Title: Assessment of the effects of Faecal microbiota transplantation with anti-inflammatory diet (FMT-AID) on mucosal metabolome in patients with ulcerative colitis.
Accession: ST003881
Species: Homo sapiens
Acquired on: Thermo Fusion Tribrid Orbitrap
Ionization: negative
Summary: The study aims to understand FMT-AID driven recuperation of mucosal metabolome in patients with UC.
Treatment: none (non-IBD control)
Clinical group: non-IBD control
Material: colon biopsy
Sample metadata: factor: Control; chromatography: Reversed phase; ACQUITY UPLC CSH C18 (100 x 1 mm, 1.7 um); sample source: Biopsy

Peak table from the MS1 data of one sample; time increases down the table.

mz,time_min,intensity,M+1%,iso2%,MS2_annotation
115.9207,11.84,7.6e6,-,-,
230.9971,11.87,2.7e6,9,4,C8H7O6S-
116.9280,11.90,3.9e6,12,3,
174.9561,11.90,1.8e6,3,1,
464.3152,11.90,7.3e5,25,3,
259.0285,11.90,4.5e5,10,4,
112.9856,11.92,1.7e6,-,-,
242.9438,11.92,3.6e5,-,-,
112.9855,11.98,1.8e6,-,-,
102.9567,12.01,3.3e5,-,-,
100.9335,12.06,1.6e6,-,-,
197.8081,12.06,9.6e5,-,-,
134.8945,12.06,7.7e5,-,-,
116.9282,12.15,4.0e6,-,-,
144.9234,12.15,6.7e5,-,-,
146.9658,12.21,7.5e5,-,-,
112.9856,12.27,1.9e6,-,-,C2F3O2-
257.8196,12.50,6.5e5,-,-,
116.9284,12.53,2.6e6,-,-,
134.8653,12.53,8.2e5,-,-,
115.9207,12.56,1.7e6,-,-,
160.8421,12.56,7.6e5,-,-,
162.8390,12.56,7.2e5,-,-,
91.0036,12.62,1.5e6,-,-,
116.9284,12.70,2.6e6,-,-,
221.9469,12.70,9.0e5,4,-,
197.8081,12.73,1.2e6,-,-,
257.8196,12.76,9.2e5,-,-,
91.0036,12.82,1.6e6,-,-,
91.0036,12.91,1.6e6,-,-,
257.8195,12.94,9.7e5,-,-,
197.8080,12.96,1.3e6,2,48,
91.0036,12.99,1.6e6,-,-,
209.8338,12.99,4.4e5,-,-,
265.8513,12.99,3.6e5,-,-,
205.8399,13.02,1.4e6,1,93,
195.8111,13.05,1.1e6,-,-,
255.8226,13.05,1.0e6,-,-,
215.8686,13.05,6.4e5,2,63,
219.8456,13.05,4.2e5,-,-,
259.8165,13.05,3.2e5,-,-,
112.9856,13.11,1.2e6,-,-,C2F3O2-
160.8419,13.17,7.0e5,-,-,
116.9284,13.22,1.9e6,-,-,
89.0243,13.25,1.1e6,-,-,
112.9855,13.43,9.9e5,-,-,
91.0035,13.55,1.7e6,-,-,
187.8608,13.60,3.6e5,-,-,
89.0242,13.66,9.8e5,-,-,
